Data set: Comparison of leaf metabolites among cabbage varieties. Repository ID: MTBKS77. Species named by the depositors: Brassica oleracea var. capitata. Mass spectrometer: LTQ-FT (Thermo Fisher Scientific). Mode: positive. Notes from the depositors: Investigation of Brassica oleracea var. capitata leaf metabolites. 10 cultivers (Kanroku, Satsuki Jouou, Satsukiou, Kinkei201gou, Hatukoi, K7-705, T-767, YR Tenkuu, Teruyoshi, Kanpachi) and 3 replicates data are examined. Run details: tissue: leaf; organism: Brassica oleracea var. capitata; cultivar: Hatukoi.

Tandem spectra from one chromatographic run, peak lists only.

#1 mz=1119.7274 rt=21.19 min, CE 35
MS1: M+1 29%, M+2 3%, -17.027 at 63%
383.195 7
691.416 53
757.239 42
783.475 37
841.425 100
892.862 35
895.346 24
903.114 86
939.233 37
1002.656 52
1014.012 46
1035.338 26
1077.252 39
1098.071 25
1101.461 97

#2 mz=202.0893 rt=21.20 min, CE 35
113.085 60
132.062 59
156.138 16
159.167 9
184.951 100

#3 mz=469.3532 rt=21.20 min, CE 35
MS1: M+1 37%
244.224 5
277.182 4
296.011 8
304.364 5
309.139 3
322.103 10
327.027 3
349.319 5
379.188 29
382.111 4
384.330 6
388.796 11
419.179 5
422.893 7
429.229 5
432.870 9
442.339 4
445.039 14
451.130 100
454.076 9
454.745 10
459.705 14

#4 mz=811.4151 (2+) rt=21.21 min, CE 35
308.125 3
666.126 12
666.968 3
679.744 18
680.454 40
722.741 15
723.576 3
727.676 4
736.660 100
737.455 23
788.235 18
788.959 6
793.733 7
802.171 3
994.437 3
1065.513 7
1066.537 5
1164.564 11
1165.571 16
1166.561 4
1221.584 5
1222.611 6

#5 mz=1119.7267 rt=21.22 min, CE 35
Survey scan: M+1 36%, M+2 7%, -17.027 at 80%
721.155 13
734.683 10
770.755 23
792.252 79
830.528 42
867.180 23
962.240 15
1003.282 33
1029.853 55
1038.202 100
1091.947 45

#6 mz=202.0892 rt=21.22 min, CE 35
85.036 5
113.091 56
132.030 59
156.091 17
159.103 9
185.019 100

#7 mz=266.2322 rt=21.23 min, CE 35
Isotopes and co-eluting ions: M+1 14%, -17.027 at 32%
138.051 3
147.188 3
166.048 9
167.068 13
174.100 10
175.070 2
202.058 50
202.917 6
209.228 2
221.088 3
223.047 6
225.260 4
230.001 2
237.980 100
239.025 4
248.207 15
249.150 46
250.202 7
251.071 35

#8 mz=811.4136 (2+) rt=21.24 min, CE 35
666.101 14
667.004 5
680.134 76
681.014 16
722.696 22
728.207 7
736.296 60
737.031 100
737.964 7
788.188 28
789.062 8
793.146 11
793.969 7
801.777 8
994.359 6
1065.491 11
1066.544 5
1164.596 18
1165.599 20
1166.582 6
1221.492 8
1222.592 9

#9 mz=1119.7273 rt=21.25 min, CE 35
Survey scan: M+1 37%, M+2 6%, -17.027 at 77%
423.830 29
859.060 35
957.637 46
962.920 37
1003.547 33
1009.492 7
1044.251 22
1046.169 79
1074.285 100
1075.521 78
1077.949 38
1086.485 53
1101.654 14

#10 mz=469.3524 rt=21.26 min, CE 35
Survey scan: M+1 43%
324.999 2
339.802 5
342.398 3
356.944 3
388.115 5
407.355 4
408.313 2
410.923 4
422.913 5
434.147 4
446.743 2
451.251 100
452.368 5
459.713 4

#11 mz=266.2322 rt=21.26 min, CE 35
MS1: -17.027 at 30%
166.110 11
167.157 9
174.170 3
197.021 4
202.120 56
203.093 3
221.139 4
223.050 8
230.070 5
231.181 3
237.930 100
239.034 5
248.276 11
249.168 16
250.206 8
251.060 19
252.066 2

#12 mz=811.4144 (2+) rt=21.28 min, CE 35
308.195 3
666.127 10
679.714 15
680.415 47
722.331 3
722.998 12
727.891 6
736.289 33
737.000 100
788.275 15
788.964 7
793.639 9
801.819 3
802.669 3
994.425 4
1065.493 6
1066.550 5
1164.526 12
1165.574 18
1166.510 3
1221.600 4
1222.528 9

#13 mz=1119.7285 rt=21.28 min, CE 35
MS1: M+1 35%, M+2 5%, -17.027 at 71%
648.768 23
712.956 49
790.199 24
810.294 22
823.162 13
867.666 27
868.279 16
876.064 41
896.757 35
1006.294 18
1032.618 33
1083.092 13
1092.566 19
1101.284 13
1103.985 100

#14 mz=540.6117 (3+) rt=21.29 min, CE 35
183.145 19
245.186 23
309.883 33
313.401 29
341.287 18
377.961 19
379.061 18
383.360 19
390.210 24
394.663 33
420.229 23
440.324 43
450.434 65
451.302 25
476.186 19
488.997 40
522.029 93
523.049 36
529.071 36
736.362 100
807.489 16
1193.853 26

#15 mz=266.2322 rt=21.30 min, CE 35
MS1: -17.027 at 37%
166.085 14
167.117 6
174.079 9
175.103 2
201.981 53
203.169 12
223.147 3
225.077 2
237.978 100
238.952 4
248.054 9
249.150 12
250.215 8
251.013 24

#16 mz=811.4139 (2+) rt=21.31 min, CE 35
666.482 9
679.761 13
680.450 46
681.390 3
722.812 10
723.587 4
727.961 4
736.685 100
737.486 23
787.830 4
788.532 19
793.297 8
794.067 8
801.791 6
994.411 3
1065.459 8
1066.577 7
1164.617 12
1165.565 14
1166.529 4
1221.527 6
1222.617 6

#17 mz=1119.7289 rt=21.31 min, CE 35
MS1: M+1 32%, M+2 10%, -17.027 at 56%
796.563 14
920.799 13
1015.404 58
1026.344 39
1081.322 100
1101.365 7

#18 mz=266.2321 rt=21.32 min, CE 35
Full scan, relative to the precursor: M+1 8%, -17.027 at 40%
138.004 6
147.174 3
166.049 6
167.116 4
174.132 4
175.098 4
178.067 8
202.073 62
203.026 2
222.132 5
222.956 7
238.024 100
239.110 2
248.124 4
249.148 9
250.057 9
250.986 23

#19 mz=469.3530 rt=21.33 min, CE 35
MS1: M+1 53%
213.117 5
266.189 5
280.124 5
282.150 5
307.210 9
336.975 5
340.287 14
343.714 5
351.210 4
352.350 10
373.413 4
388.130 5
390.221 5
401.057 5
412.819 10
419.893 11
422.723 4
434.078 4
451.161 100
454.857 4
459.410 5
460.194 9

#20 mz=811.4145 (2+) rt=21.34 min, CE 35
666.018 13
666.850 3
679.820 31
680.497 29
722.385 5
723.040 9
727.635 5
728.577 3
736.593 100
737.439 17
788.120 16
788.997 3
793.664 9
801.675 7
994.413 3
1065.510 7
1066.545 4
1164.578 18
1165.635 10
1166.719 3
1221.534 5
1222.605 5

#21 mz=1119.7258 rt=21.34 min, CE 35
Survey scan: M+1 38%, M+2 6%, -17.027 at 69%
700.457 16
739.822 13
761.428 5
762.288 40
766.428 55
939.455 9
1009.645 7
1033.506 100
1051.006 13
1057.398 26
1081.089 14
1087.479 7
1092.981 9

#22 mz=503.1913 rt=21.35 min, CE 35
161.056 13
175.068 11
179.115 3
187.186 3
278.958 3
291.077 15
311.162 50
313.197 2
323.168 100
341.068 20
429.756 5
459.153 5
485.056 15
486.249 3

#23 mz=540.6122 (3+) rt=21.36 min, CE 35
218.690 19
310.191 16
341.064 30
344.184 36
378.227 76
385.265 39
393.003 37
395.873 19
463.539 21
466.792 63
467.776 37
491.301 55
496.233 93
504.526 64
505.199 26
513.378 32
522.222 100
522.999 62
525.013 32
525.770 18
736.299 39
800.945 51

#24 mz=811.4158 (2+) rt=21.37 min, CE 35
665.985 12
666.918 4
679.772 23
680.440 34
722.631 14
723.581 3
727.641 4
728.415 4
736.593 100
737.456 24
788.143 18
788.917 5
793.517 11
802.114 6
994.438 4
1065.399 6
1066.508 5
1164.471 15
1165.515 14
1166.563 4
1221.592 7
1222.605 6

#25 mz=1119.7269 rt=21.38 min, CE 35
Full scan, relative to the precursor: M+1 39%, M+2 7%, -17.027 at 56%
401.216 24
469.477 23
701.809 33
751.643 18
768.029 37
833.472 20
834.339 43
852.435 61
860.265 21
908.865 38
939.554 84
960.915 25
977.545 11
1009.848 23
1031.459 9
1044.717 19
1086.969 100

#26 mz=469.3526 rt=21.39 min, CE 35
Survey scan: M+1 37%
217.211 7
289.264 12
331.178 17
339.021 37
340.255 21
379.404 21
396.394 20
397.751 27
413.242 20
416.017 14
422.861 26
425.179 5
431.942 30
433.415 11
434.248 12
436.773 7
441.029 11
451.129 100
452.534 7
453.207 8
454.124 6
459.806 17

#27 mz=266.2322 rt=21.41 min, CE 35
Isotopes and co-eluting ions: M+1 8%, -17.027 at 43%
138.038 4
166.085 11
167.214 3
174.157 7
195.012 3
202.016 73
203.084 2
220.217 3
220.993 4
222.057 4
223.169 6
230.086 2
237.980 100
239.098 3
250.137 8
251.055 32

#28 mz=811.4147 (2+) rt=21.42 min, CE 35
666.238 12
666.945 4
671.485 4
680.269 66
722.834 19
728.152 5
736.722 100
737.476 31
788.254 17
789.026 7
793.222 5
793.977 8
802.213 5
994.332 3
995.412 4
1065.551 8
1066.585 9
1164.588 15
1165.617 17
1166.607 6
1221.573 4
1222.505 8

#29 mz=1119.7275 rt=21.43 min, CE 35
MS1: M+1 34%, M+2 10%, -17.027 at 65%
339.287 6
498.072 19
895.102 19
983.352 7
1009.873 22
1023.441 16
1053.343 100
1093.123 35

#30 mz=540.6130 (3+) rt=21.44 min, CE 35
189.180 12
201.209 18
219.266 100
347.419 10
360.212 56
389.341 32
427.454 16
441.828 20
454.135 14
461.908 11
466.034 25
478.922 15
496.249 27
504.118 10
508.516 25
510.152 29
522.569 45
523.172 40
598.712 14
672.986 20
735.975 26
936.399 11

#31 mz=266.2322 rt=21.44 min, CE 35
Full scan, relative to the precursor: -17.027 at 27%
138.028 3
166.141 6
167.114 8
173.991 5
178.128 6
202.129 51
203.079 3
221.111 5
224.785 3
238.059 100
239.045 4
249.233 21
250.234 9
251.078 29

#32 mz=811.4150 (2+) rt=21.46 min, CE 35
308.152 4
666.144 16
680.341 63
722.912 12
723.870 4
728.477 6
736.753 100
737.538 34
780.628 3
788.309 17
788.959 4
792.993 3
793.751 9
802.343 7
995.521 3
1065.469 7
1066.476 7
1164.643 10
1165.543 16
1166.538 5
1221.655 5
1222.536 8

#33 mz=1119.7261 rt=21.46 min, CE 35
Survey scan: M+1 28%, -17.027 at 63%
638.584 13
666.243 9
828.009 35
957.504 23
1087.621 16
1093.468 8
1094.660 100
1101.438 26
1102.385 11

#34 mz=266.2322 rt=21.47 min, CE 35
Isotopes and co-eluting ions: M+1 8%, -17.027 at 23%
166.044 8
167.069 7
173.987 4
195.001 2
202.057 54
202.992 3
220.961 2
223.114 3
237.930 100
239.023 5
248.022 8
249.163 17
250.007 6
251.024 31
257.268 4

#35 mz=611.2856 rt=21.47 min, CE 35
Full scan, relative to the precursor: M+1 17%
195.132 14
196.203 6
236.231 6
237.190 3
365.244 6
366.209 12
367.257 4
368.205 5
369.170 12
397.300 46
398.284 100
399.365 14
435.362 4
436.164 6
437.121 12
448.199 40
449.210 93
450.250 15
578.274 33
579.234 9
592.288 3
593.240 4

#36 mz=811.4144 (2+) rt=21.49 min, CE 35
658.249 2
666.220 15
666.976 5
679.814 13
680.459 47
681.455 3
722.783 9
723.560 8
728.127 4
736.714 100
737.502 32
788.437 21
793.672 11
801.892 2
994.467 3
1065.520 5
1066.438 6
1164.711 15
1165.573 13
1166.587 4
1221.506 4
1222.579 7

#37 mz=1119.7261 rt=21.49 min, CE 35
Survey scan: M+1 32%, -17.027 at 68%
773.623 16
902.424 22
937.234 33
971.543 46
977.224 53
985.594 29
1075.477 100
1101.774 25

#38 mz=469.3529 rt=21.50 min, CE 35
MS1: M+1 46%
283.300 17
308.095 16
310.136 100
330.181 21
348.417 17
351.073 14
357.219 23
362.107 22
365.344 22
380.978 20
393.115 17
395.089 17
411.230 18
415.299 14
422.857 25
425.243 43
432.956 33
436.130 23
444.859 34
447.666 40
451.283 27
452.449 33

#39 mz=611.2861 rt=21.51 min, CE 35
195.101 14
196.127 7
236.169 6
237.167 4
365.194 6
366.196 11
367.157 5
368.244 6
369.238 11
397.234 45
398.215 98
399.213 23
435.131 3
436.239 8
437.209 14
448.224 45
449.241 100
450.272 26
578.236 31
579.274 13
592.273 4
593.269 6

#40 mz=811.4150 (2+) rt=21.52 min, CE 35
666.145 11
667.019 4
671.441 3
680.184 51
681.008 15
722.815 14
723.524 4
728.075 7
736.682 100
737.521 29
788.254 19
789.031 6
793.503 14
801.791 5
995.544 3
1065.436 5
1066.533 4
1164.528 13
1165.601 16
1166.633 6
1221.511 6
1222.479 6

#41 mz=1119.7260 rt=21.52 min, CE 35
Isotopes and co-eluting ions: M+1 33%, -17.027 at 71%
531.033 4
536.036 4
676.201 5
722.543 3
733.418 8
777.312 7
876.320 34
921.082 9
957.138 16
990.258 11
1049.119 8
1075.659 16
1101.797 100
1103.057 21

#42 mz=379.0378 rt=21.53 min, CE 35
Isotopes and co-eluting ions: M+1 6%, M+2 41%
309.970 30
310.949 100

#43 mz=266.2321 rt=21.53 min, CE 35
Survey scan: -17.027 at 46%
166.082 9
167.155 6
174.066 8
202.095 59
203.187 4
223.090 5
237.953 100
238.983 3
248.054 8
249.023 4
250.068 7
250.985 26

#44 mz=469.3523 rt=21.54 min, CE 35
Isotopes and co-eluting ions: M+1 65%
181.109 4
308.081 9
309.264 45
310.241 100
316.162 11
322.021 7
329.324 6
334.369 4
338.883 4
339.915 12
353.154 4
361.113 10
370.123 6
371.434 3
400.208 7
425.039 3
433.130 8
451.089 5
451.932 8
455.310 6
460.237 8
460.858 13

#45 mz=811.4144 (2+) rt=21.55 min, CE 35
665.787 7
666.390 15
680.075 65
681.016 15
722.678 18
727.622 5
736.365 63
737.010 100
737.948 5
788.128 25
788.994 5
793.154 6
793.963 8
801.696 7
994.384 6
1065.439 9
1066.499 6
1164.528 18
1165.595 14
1166.637 4
1221.555 11
1222.576 7

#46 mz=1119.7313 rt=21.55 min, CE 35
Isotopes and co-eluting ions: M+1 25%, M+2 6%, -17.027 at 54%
528.563 35
760.455 22
795.394 21
859.621 25
894.679 23
921.034 19
1008.664 14
1048.037 21
1087.868 45
1088.933 100

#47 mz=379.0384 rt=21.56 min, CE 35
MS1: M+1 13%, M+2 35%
310.014 30
310.997 100

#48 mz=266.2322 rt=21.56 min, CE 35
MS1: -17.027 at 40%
166.118 7
167.090 8
192.213 3
202.115 66
203.049 5
223.085 5
238.006 100
239.139 5
248.241 8
249.027 59
249.982 6
250.913 23

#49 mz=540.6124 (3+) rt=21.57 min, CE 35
216.138 8
230.884 7
309.207 4
327.131 5
374.134 15
399.336 5
402.810 8
408.274 5
409.092 9
410.091 16
427.188 10
450.174 13
468.600 8
504.068 7
523.033 35
525.816 14
531.798 33
611.469 10
736.204 100
808.350 6
871.095 4
1164.424 4

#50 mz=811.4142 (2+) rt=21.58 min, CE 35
666.132 14
680.146 49
680.979 11
722.334 5
723.042 10
727.717 3
736.707 100
737.549 25
787.919 8
788.612 19
793.251 6
794.024 7
801.745 4
994.366 4
1065.449 6
1066.527 5
1164.526 10
1165.593 14
1166.600 4
1221.490 5
1222.638 8
1223.672 4

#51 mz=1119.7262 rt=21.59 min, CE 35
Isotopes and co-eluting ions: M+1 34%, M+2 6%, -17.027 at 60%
475.551 58
608.965 30
741.338 74
880.795 33
1002.066 83
1003.404 24
1008.636 58
1015.241 100
1055.128 35
1074.557 79
1075.731 44
1090.896 39
1093.131 38

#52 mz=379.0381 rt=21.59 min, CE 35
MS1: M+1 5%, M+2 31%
309.979 32
310.967 100

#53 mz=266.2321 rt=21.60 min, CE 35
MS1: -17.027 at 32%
165.956 10
167.060 6
174.073 4
195.144 3
202.090 45
202.999 4
237.957 100
239.086 3
248.094 7
249.099 8
250.232 15
251.063 24

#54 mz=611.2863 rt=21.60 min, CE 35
195.142 16
196.164 6
236.219 6
237.231 4
365.239 6
366.245 12
367.242 3
368.193 6
369.241 10
397.299 42
398.298 100
399.233 18
435.358 3
436.302 8
437.208 12
448.238 44
449.256 97
450.238 16
578.272 32
579.280 8
592.250 3
593.247 4

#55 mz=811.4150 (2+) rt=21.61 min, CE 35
456.287 4
666.061 20
667.073 4
680.122 74
680.970 12
722.638 19
728.342 6
736.335 76
737.023 100
788.108 25
788.916 9
793.537 16
801.709 7
994.420 5
995.445 4
1065.491 10
1066.534 6
1164.535 20
1165.582 18
1166.609 6
1221.562 8
1222.613 7

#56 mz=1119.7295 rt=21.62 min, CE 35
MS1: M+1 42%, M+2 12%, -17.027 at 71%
425.373 40
618.072 22
722.309 19
924.060 16
952.792 10
955.817 73
972.892 40
1027.707 9
1032.671 66
1073.892 9
1078.308 100
1083.243 34
1092.312 21
1101.497 50

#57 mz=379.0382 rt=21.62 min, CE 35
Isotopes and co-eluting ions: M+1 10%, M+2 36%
309.982 33
310.980 100

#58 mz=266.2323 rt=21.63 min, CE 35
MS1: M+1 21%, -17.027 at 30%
166.179 13
167.200 10
174.153 5
175.149 3
202.050 51
222.962 5
225.140 3
237.928 100
239.030 2
249.229 19
251.023 20

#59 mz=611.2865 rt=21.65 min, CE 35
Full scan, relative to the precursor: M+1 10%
195.095 14
196.096 7
236.207 8
237.224 5
365.193 6
366.236 11
367.303 6
368.261 5
369.211 9
397.215 46
398.228 91
399.306 25
436.298 7
437.220 10
438.255 3
448.227 42
449.229 100
450.269 28
578.294 29
579.267 11
592.205 3
593.202 5

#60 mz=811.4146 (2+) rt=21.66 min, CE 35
665.754 5
666.448 11
680.158 45
680.954 10
722.702 11
723.455 4
728.049 4
736.670 100
737.438 25
787.863 7
788.501 12
793.463 9
801.814 5
995.404 3
1065.476 5
1066.445 5
1164.502 11
1165.568 13
1166.553 4
1221.538 4
1222.594 7
1223.571 3

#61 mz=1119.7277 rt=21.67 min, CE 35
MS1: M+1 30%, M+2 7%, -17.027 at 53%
741.380 25
956.694 3
1098.020 100
1101.156 76

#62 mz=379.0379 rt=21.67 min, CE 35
309.930 30
310.926 100

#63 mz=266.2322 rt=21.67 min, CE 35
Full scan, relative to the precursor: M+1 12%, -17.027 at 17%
165.955 9
167.017 14
174.029 9
202.080 59
237.984 100
238.970 5
248.106 3
249.992 11
251.045 18
